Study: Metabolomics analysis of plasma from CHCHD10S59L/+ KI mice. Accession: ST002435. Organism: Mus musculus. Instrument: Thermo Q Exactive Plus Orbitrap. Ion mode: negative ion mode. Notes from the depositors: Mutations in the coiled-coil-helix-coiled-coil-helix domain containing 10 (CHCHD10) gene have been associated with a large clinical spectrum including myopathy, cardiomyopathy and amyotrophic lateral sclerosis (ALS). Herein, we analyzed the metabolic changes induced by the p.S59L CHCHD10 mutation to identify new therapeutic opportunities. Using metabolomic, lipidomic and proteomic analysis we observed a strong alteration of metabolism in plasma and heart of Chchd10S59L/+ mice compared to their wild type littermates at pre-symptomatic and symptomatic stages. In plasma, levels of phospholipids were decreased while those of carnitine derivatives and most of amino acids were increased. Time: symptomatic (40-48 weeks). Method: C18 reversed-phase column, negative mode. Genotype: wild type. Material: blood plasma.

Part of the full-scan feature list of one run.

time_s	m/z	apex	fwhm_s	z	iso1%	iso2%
91	114.933	8.6e5	10	-	-	-
91	111.019	2.4e5	8	-	-	-
91	99.924	9.2e5	8	-	-	-
91	699.998	3.5e5	5	1	35	55
92	698.000	5.0e5	6	-	-	-
92	116.034	6.2e5	7	-	-	-
92	193.839	6.1e5	6	-	-	-
92	104.927	2.7e5	19	-	-	-
93	195.837	2.5e5	6	-	-	-
93	191.842	4.7e5	6	-	-	-
94	174.828	4.5e5	8	-	-	-
94	310.097	1.7e5	4	-	-	-
94	179.055	4.6e5	22	-	-	-
94	61.987	3.0e5	33	-	-	-
94	145.061	1.6e5	9	-	-	-
94	145.013	4.0e5	10	-	-	-
94	216.853	2.2e5	6	-	-	-
94	218.817	2.3e5	7	-	-	-
94	217.046	1.9e5	11	-	-	-
95	229.047	9.5e5	8	1	10	-
95	460.923	7.3e5	10	-	-	-
95	118.926	4.3e5	6	-	-	-
95	199.072	2.5e5	7	-	-	-
95	321.967	2.3e5	16	-	-	-
95	546.012	2.1e5	4	-	-	-
95	331.996	3.0e5	29	-	-	-
95	411.983	2.2e5	11	-	-	-
95	115.003	3.4e5	6	-	-	-
95	381.006	2.3e5	16	-	-	-
95	354.013	2.2e5	19	-	-	-
95	191.056	2.1e5	5	-	-	-
96	68.994	6.2e5	19	-	-	-
96	87.007	4.9e5	17	-	-	-
96	220.814	2.2e5	7	-	-	-
96	114.933	7.5e5	13	-	-	-
96	351.016	2.1e5	16	-	-	-
96	133.050	2.0e5	9	-	-	-
96	352.014	1.8e5	15	-	-	-
96	323.029	3.9e5	11	-	-	-
96	283.995	2.0e5	27	-	-	-
96	262.929	1.9e5	5	-	-	-
97	277.771	1.8e5	4	-	-	-
97	292.872	6.4e5	3	-	-	-
97	99.924	5.7e5	2	-	-	-
97	272.958	4.3e5	6	-	-	-
98	219.077	2.9e5	4	-	-	-
98	244.963	2.0e5	5	-	-	-
98	286.882	1.8e5	2	-	-	-
98	252.900	1.6e5	4	-	-	-
98	130.050	2.3e5	5	-	-	-
98	185.993	1.6e5	5	-	-	-
98	196.028	1.7e5	10	-	-	-
99	227.960	1.0e6	5	-	-	-
99	196.022	2.6e5	5	-	-	-
99	331.046	2.0e5	30	-	-	-
99	132.899	1.7e5	5	-	-	-
99	153.868	4.3e5	8	-	-	-
99	348.018	2.6e5	3	-	-	-
99	246.935	1.9e5	3	-	-	-
99	254.982	4.5e5	7	1	9	-
99	216.944	3.3e5	3	-	-	-
99	173.056	2.2e5	9	-	-	-
99	316.943	1.6e5	3	-	-	-
99	358.047	3.3e5	4	1	23	-
99	412.061	2.8e5	3	-	-	-
100	130.086	8.7e5	3	1	7	-
100	275.010	5.3e5	5	-	-	-
100	73.028	4.9e5	4	-	-	-
100	326.972	3.1e5	6	-	-	-
100	155.865	2.4e5	10	-	-	-
100	321.016	1.8e5	6	-	-	-
100	292.926	1.8e5	4	-	-	-
100	371.012	1.7e5	15	-	-	-
100	99.925	6.2e5	4	-	-	-
100	99.007	2.7e5	11	-	-	-
100	290.929	1.8e5	4	-	-	-
100	367.011	9.4e5	25	-	-	-
100	261.942	2.5e5	5	-	-	-
100	123.901	2.1e5	22	-	-	-
101	383.957	2.5e5	52	-	-	-
101	118.926	4.0e5	5	-	-	-
101	277.861	4.0e5	6	-	-	-
102	279.858	4.4e5	5	-	-	-
102	370.008	1.1e6	28	-	-	-
102	201.802	6.8e5	23	-	-	-
102	185.056	4.8e5	8	1	12	-
102	160.061	2.9e5	5	-	-	-
102	68.994	5.9e5	15	-	-	-
103	371.001	5.4e5	26	-	-	-
103	241.793	1.6e5	50	-	-	-
103	193.815	3.5e5	17	-	-	-
103	160.892	1.6e5	257	-	-	-
104	368.010	8.1e5	29	-	-	-
104	99.924	5.5e5	1	-	-	-
104	160.841	4.5e5	14	-	-	-
104	277.770	1.8e5	55	-	-	-
104	233.947	1.7e5	18	-	-	-
105	162.838	4.9e5	16	-	-	-
105	259.816	2.8e5	70	-	-	-
105	215.886	2.2e5	13	-	-	-
105	279.767	1.9e5	53	-	-	-
105	356.007	3.2e5	15	1	16	-
105	235.072	2.3e5	4	-	-	-
105	295.005	1.7e5	27	-	-	-
106	209.833	4.4e5	14	-	-	-
106	157.862	4.3e5	6	-	-	-
106	197.902	3.3e5	16	-	-	-
106	257.819	7.4e5	73	-	-	-
106	225.897	6.2e5	25	-	-	-
106	122.893	5.1e5	8	-	-	-
106	159.859	2.7e5	14	-	-	-
106	255.822	7.4e5	73	-	-	-
106	178.017	5.1e5	10	-	-	-
106	215.868	3.6e5	13	-	-	-
106	161.849	2.6e5	14	-	-	-
107	188.056	3.1e5	5	1	12	-
107	356.112	1.7e5	5	-	-	-
107	290.089	1.8e5	9	-	-	-
108	143.034	1.9e5	14	-	-	-
108	90.932	2.0e5	43	-	-	-
109	157.862	4.4e5	9	-	-	-
109	124.890	1.7e5	15	-	-	-
109	227.894	2.4e5	15	-	-	-
109	118.926	4.2e5	1	-	-	-
109	261.851	3.6e5	39	1	18	-
109	217.865	2.5e5	12	-	-	-
110	125.872	1.7e5	15	-	-	-
110	362.051	4.1e5	9	-	-	-
110	163.846	2.7e5	13	-	-	-
110	177.844	1.6e5	19	-	-	-
111	342.120	2.8e5	7	-	-	-
111	147.029	1.8e5	9	-	-	-
111	164.947	1.9e5	11	-	-	-
112	243.062	1.1e6	5	1	11	3
112	289.068	2.2e5	4	-	-	-
112	279.039	1.6e5	5	-	-	-
113	118.926	3.9e5	6	-	-	-
113	99.924	5.1e5	2	-	-	-
113	87.007	4.0e5	24	-	-	-
114	224.023	3.2e5	9	-	-	-
115	259.999	3.3e5	3	-	-	-
115	232.998	1.9e5	5	-	-	-
115	59.012	1.9e5	5	-	-	-
115	222.989	2.2e5	4	-	-	-
116	237.934	5.9e5	4	-	-	-
116	263.882	1.7e5	4	-	-	-
116	171.027	2.4e5	5	-	-	-
116	118.926	4.2e5	1	-	-	-
116	231.899	2.6e5	5	-	-	-
116	225.909	1.9e5	5	-	-	-
116	239.931	1.8e5	4	-	-	-
117	558.065	2.6e5	15	-	-	-
117	162.893	2.3e5	229	-	-	-
118	118.926	3.4e5	2	-	-	-
119	61.987	2.7e5	3	-	-	-
119	99.924	5.0e5	2	-	-	-
119	96.984	1.6e5	7	-	-	-
121	99.924	4.3e5	1	-	-	-
121	235.072	1.7e5	6	1	18	-
121	611.145	7.1e5	6	-	-	-
122	612.149	1.9e5	6	-	-	-
123	130.050	4.2e5	6	1	8	-
123	237.934	1.6e5	4	-	-	-
124	227.905	9.8e5	4	1	3	64
124	247.963	8.0e5	4	1	8	-
124	253.919	6.9e5	4	-	-	-
124	73.028	4.6e5	4	-	-	-
124	96.934	1.8e5	9	-	-	-
125	96.949	4.5e5	3	-	-	-
125	118.926	3.2e5	1	-	-	-
126	61.987	2.8e5	7	-	-	-
126	96.983	1.7e5	4	-	-	-
126	156.894	1.7e5	35	-	-	-
126	79.956	1.6e5	5	-	-	-
127	99.924	4.5e5	3	-	-	-
127	118.926	3.5e5	8	-	-	-
128	96.984	1.8e5	3	-	-	-
128	253.093	1.6e5	5	-	-	-
129	61.987	2.8e5	1	-	-	-
129	198.885	1.9e5	48	-	-	-
130	347.040	4.7e5	11	1	14	-
130	219.077	6.9e5	4	-	-	-
130	96.984	2.1e5	3	-	-	-
132	79.956	1.6e5	3	-	-	-
133	96.984	2.0e5	2	-	-	-
133	251.864	1.9e5	4	-	-	-
134	118.926	3.5e5	2	-	-	-
135	114.933	6.4e5	20	-	-	-
135	97.963	1.7e5	35	-	-	-
136	358.811	3.4e5	53	-	-	-
136	79.956	1.6e5	3	-	-	-
136	96.934	2.1e5	6	-	-	-
136	118.926	3.6e5	3	-	-	-
137	96.949	4.9e5	7	-	-	-
137	99.924	4.9e5	3	-	-	-
137	96.933	1.8e5	3	-	-	-
138	222.989	1.9e5	8	-	-	-
138	99.924	4.4e5	3	-	-	-
138	253.919	3.8e5	9	-	-	-
138	227.905	2.8e5	10	-	-	-
138	197.892	1.6e5	40	-	-	-
139	96.984	2.4e5	4	-	-	-
140	247.963	2.1e5	9	-	-	-
140	96.934	1.8e5	3	-	-	-
140	79.956	1.8e5	4	-	-	-
140	229.902	1.7e5	10	-	-	-
140	96.984	2.4e5	4	-	-	-
140	87.007	4.1e5	7	-	-	-
140	180.912	3.3e5	53	-	-	-
140	118.926	3.2e5	3	-	-	-
141	97.958	8.2e5	48	-	-	-
141	98.963	8.1e5	52	-	-	-
141	61.987	3.2e5	14	-	-	-
141	169.882	2.1e5	54	-	-	-
141	144.922	5.6e5	44	-	-	-
141	226.918	2.9e5	56	-	-	-
141	196.885	5.6e5	44	-	-	-
142	231.854	2.1e5	49	-	-	-
142	247.839	1.0e6	36	-	-	-
142	75.007	8.9e5	427	-	-	-
142	99.924	5.3e5	5	-	-	-
142	164.947	4.0e5	53	-	-	-
142	221.825	1.7e5	25	-	-	-
142	237.888	2.4e5	49	-	-	-
143	183.876	4.8e5	49	-	-	-
143	216.909	3.5e5	34	-	-	-
143	118.926	3.4e5	5	-	-	-
143	79.956	1.7e5	2	-	-	-
144	194.927	2.7e5	30	-	-	-
144	96.934	2.6e5	7	-	-	-
144	239.887	2.8e5	49	-	-	-
144	291.865	2.7e5	54	-	-	-
144	243.878	1.9e5	47	-	-	-
145	79.956	1.8e5	2	-	-	-
145	278.880	1.9e5	35	-	-	-
147	213.887	7.9e5	57	-	-	-
147	185.892	1.9e5	43	-	-	-
147	96.984	2.0e5	1	-	-	-
148	205.071	3.4e5	5	-	-	-
148	96.984	2.3e5	2	-	-	-
149	79.956	1.8e5	7	-	-	-
149	99.924	4.5e5	7	-	-	-
149	145.050	3.8e5	7	-	-	-
150	204.892	3.6e5	45	-	-	-
151	309.870	2.0e5	55	-	-	-
151	96.985	1.7e5	2	-	-	-
151	390.108	2.2e5	13	-	-	-
151	202.108	2.0e5	8	1	15	-
152	96.934	2.1e5	7	-	-	-
152	292.141	5.8e5	13	1	13	-
152	96.949	5.1e5	2	-	-	-
152	118.926	3.2e5	9	-	-	-
153	130.086	4.7e5	11	1	7	-
153	260.024	1.8e5	8	1	15	-
154	99.924	4.5e5	5	-	-	-
154	273.073	2.8e5	5	1	14	-
155	227.067	5.0e5	5	1	13	-
156	96.984	1.9e5	5	-	-	-
157	61.987	3.0e5	14	-	-	-
157	96.949	4.3e5	5	-	-	-
158	96.934	1.8e5	4	-	-	-
159	118.926	3.0e5	5	-	-	-
160	99.924	4.2e5	3	-	-	-
162	87.007	4.2e5	372	-	-	-
162	118.926	2.8e5	5	-	-	-
163	115.039	2.9e5	5	-	-	-
163	114.933	5.4e5	10	-	-	-
163	173.045	2.8e5	5	1	8	-
164	61.987	2.8e5	7	-	-	-
165	96.949	3.9e5	6	-	-	-
168	118.926	2.8e5	3	-	-	-
169	99.924	4.8e5	11	-	-	-
169	118.926	3.3e5	3	-	-	-
169	129.018	3.2e5	13	-	-	-
169	96.949	3.0e5	4	-	-	-
170	147.065	5.4e5	4	1	8	-
171	173.008	6.5e5	10	1	7	-
171	162.838	2.1e5	253	-	-	-
173	114.933	5.2e5	18	-	-	-
173	61.987	2.6e5	9	-	-	-
176	131.034	7.9e5	6	-	-	-
179	118.926	2.7e5	2	-	-	-
180	99.924	4.5e5	4	-	-	-
180	118.926	2.5e5	2	-	-	-
181	205.071	2.6e5	6	1	9	-
183	118.926	2.8e5	4	-	-	-
186	99.924	4.2e5	5	-	-	-
187	118.926	2.5e5	4	-	-	-
190	118.926	2.9e5	3	-	-	-
191	119.034	3.0e5	18	-	-	-
191	205.936	2.0e5	285	-	-	-
197	118.926	2.6e5	4	-	-	-
198	196.910	2.0e5	10	-	-	-
201	118.926	2.7e5	3	-	-	-
202	294.030	2.3e5	6	-	-	-
202	318.010	1.7e5	6	-	-	-
203	428.068	1.9e5	4	1	22	-
203	297.939	1.8e5	4	-	-	-
203	232.059	4.7e5	6	-	-	-
203	299.936	2.4e5	4	-	-	-
203	147.044	2.3e5	5	-	-	-
203	172.829	9.4e5	291	-	-	-
203	308.995	8.2e5	6	1	10	-
203	99.925	5.2e5	16	-	-	-
203	324.914	2.5e5	4	1	13	106
203	355.000	2.1e5	6	-	-	-
203	474.074	1.7e5	4	1	31	-
204	205.062	1.7e5	6	-	-	-
204	288.937	1.6e5	4	-	-	-
204	142.050	1.8e5	8	-	-	-
205	123.901	1.7e5	265	-	-	-
205	370.128	1.7e5	6	1	19	-
206	118.926	2.7e5	5	-	-	-
206	118.926	2.7e5	3	-	-	-
207	147.065	4.2e5	5	1	9	-
207	145.050	2.4e5	2	-	-	-
212	90.932	2.1e5	83	-	-	-
213	118.926	2.5e5	17	-	-	-
213	145.050	2.5e5	13	-	-	-
213	119.034	3.0e5	25	-	-	-
213	113.925	1.7e5	2	-	-	-
215	352.854	4.8e5	305	-	-	-
215	99.925	4.7e5	33	-	-	-
215	233.931	3.1e5	367	1	6	-
227	188.092	2.0e5	6	1	12	-
229	163.941	2.3e5	312	-	-	-
229	113.925	1.7e5	18	-	-	-
229	245.114	4.4e5	5	1	13	-
229	313.057	1.7e5	6	1	19	-
230	179.936	2.8e5	271	-	-	-
233	113.023	2.9e5	10	1	9	-
234	118.926	2.6e5	14	-	-	-
234	170.941	1.7e5	198	-	-	-
235	198.936	8.9e5	266	-	-	-
237	117.055	3.4e5	6	-	-	-
242	118.926	2.4e5	2	-	-	-
242	90.932	2.0e5	16	-	-	-
242	113.925	1.7e5	4	-	-	-
243	118.926	2.2e5	1	-	-	-
246	90.932	1.9e5	6	-	-	-
247	118.926	2.6e5	30	-	-	-
247	142.050	1.9e5	7	-	-	-
254	90.932	2.0e5	8	-	-	-
258	236.930	1.8e5	191	-	-	-
266	113.925	1.9e5	26	-	-	-
269	144.066	7.1e5	6	1	8	-
272	117.018	2.0e5	12	-	-	-
272	217.865	5.1e5	301	-	-	-
272	99.925	4.6e5	38	-	-	-
274	283.069	1.7e5	4	-	-	-
274	113.925	1.9e5	4	-	-	-
275	118.926	2.5e5	3	-	-	-
275	285.909	2.2e5	250	-	-	-
276	146.938	2.1e5	368	-	-	-
278	118.926	2.8e5	2	-	-	-
279	117.018	2.3e5	8	1	8	-
279	118.926	2.4e5	1	-	-	-
281	118.926	2.6e5	3	-	-	-
281	117.018	2.6e5	8	-	-	-
283	113.925	2.1e5	8	-	-	-
284	175.060	1.9e5	5	1	10	-
285	117.055	2.6e5	3	-	-	-
290	215.868	7.7e5	300	-	-	-
290	239.903	3.9e5	415	-	-	-
290	122.893	4.1e5	236	-	-	-
291	117.055	3.0e5	2	-	-	-
292	117.055	4.3e5	3	1	8	-
292	118.926	2.7e5	10	-	-	-
293	159.065	3.3e5	7	1	10	-
294	119.034	3.3e5	91	-	-	-
294	118.926	2.6e5	3	-	-	-
295	309.110	5.5e5	3	1	15	-
297	113.925	2.4e5	14	-	-	-
297	128.034	4.7e5	144	-	-	-
298	103.039	2.0e5	192	-	-	-
299	176.038	1.8e5	5	-	-	-
302	326.125	6.5e5	5	1	18	4
302	236.093	1.8e5	6	-	-	-
302	118.926	2.7e5	8	-	-	-
302	164.071	2.5e5	6	1	13	-
302	188.092	1.6e5	5	-	-	-
303	219.845	1.9e5	275	-	-	-
304	117.055	3.2e5	15	-	-	-
304	117.918	1.7e5	18	-	-	-
305	411.124	1.8e5	3	1	20	-
307	340.104	6.3e5	3	1	22	-
308	118.926	2.7e5	6	-	-	-
310	241.083	1.0e6	3	1	11	-
310	287.089	7.4e5	3	1	13	-
310	277.060	2.4e5	3	1	11	35
310	289.051	1.9e5	3	-	-	-
310	365.948	1.7e5	3	1	12	62
312	118.926	2.4e5	2	-	-	-
315	118.926	2.6e5	4	-	-	-
316	187.061	8.5e5	4	1	11	-
317	287.044	1.7e5	4	1	17	-
317	394.011	2.1e5	3	-	-	-
317	333.041	1.9e5	4	1	13	-
317	271.071	9.1e5	4	1	13	-
317	348.006	4.3e5	4	1	16	-
